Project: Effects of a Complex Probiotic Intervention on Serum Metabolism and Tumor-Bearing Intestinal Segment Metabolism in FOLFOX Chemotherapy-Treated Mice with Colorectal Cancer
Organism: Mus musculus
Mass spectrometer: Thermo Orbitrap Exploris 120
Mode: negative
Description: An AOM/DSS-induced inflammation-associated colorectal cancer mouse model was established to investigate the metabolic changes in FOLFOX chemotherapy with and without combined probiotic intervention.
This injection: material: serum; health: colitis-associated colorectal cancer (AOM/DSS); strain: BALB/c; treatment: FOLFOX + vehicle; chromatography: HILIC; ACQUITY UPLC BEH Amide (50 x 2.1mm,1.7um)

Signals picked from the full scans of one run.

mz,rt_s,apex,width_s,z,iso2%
211.133,46,5.7e5,5,-,-
926.559,46,2.3e5,5,-,-
783.514,46,1.6e5,20,-,-
217.047,46,1.4e5,3,-,-
942.542,46,1.3e5,5,-,-
218.045,47,8.1e5,13,1,-
236.003,47,4.5e5,19,-,-
870.576,47,4.3e5,9,1,-
957.578,47,1.5e5,5,-,-
431.208,47,1.5e5,9,-,-
893.563,47,4.6e5,9,1,-
849.593,47,3.8e5,15,-,-
897.601,47,3.5e5,10,-,-
315.216,47,3.2e5,5,-,-
954.561,47,2.4e5,5,-,-
789.575,47,2.3e5,9,-,-
982.595,47,2.1e5,9,1,-
323.017,47,1.6e5,8,-,-
858.579,47,1.5e5,7,-,-
228.008,47,1.1e5,9,-,-
932.560,47,1.1e5,3,-,-
241.068,47,1.1e5,6,-,-
271.154,47,8.8e4,6,-,-
253.030,48,5.6e5,19,-,-
137.035,48,4.8e5,5,-,-
134.053,48,2.9e5,10,-,-
207.058,48,2.6e5,4,-,-
87.015,48,2.1e5,8,-,-
250.055,48,1.2e5,6,-,-
383.290,48,1.2e5,6,-,-
235.045,48,1.2e5,9,-,-
87.012,49,9.4e5,7,-,-
240.035,49,6.8e5,27,-,-
184.985,49,3.9e5,11,-,-
386.079,49,2.5e5,5,-,-
465.283,49,2.3e5,3,-,-
165.018,49,1.7e5,15,-,-
397.012,49,1.7e5,4,-,-
900.682,49,1.6e5,10,-,-
162.939,49,1.6e5,8,-,-
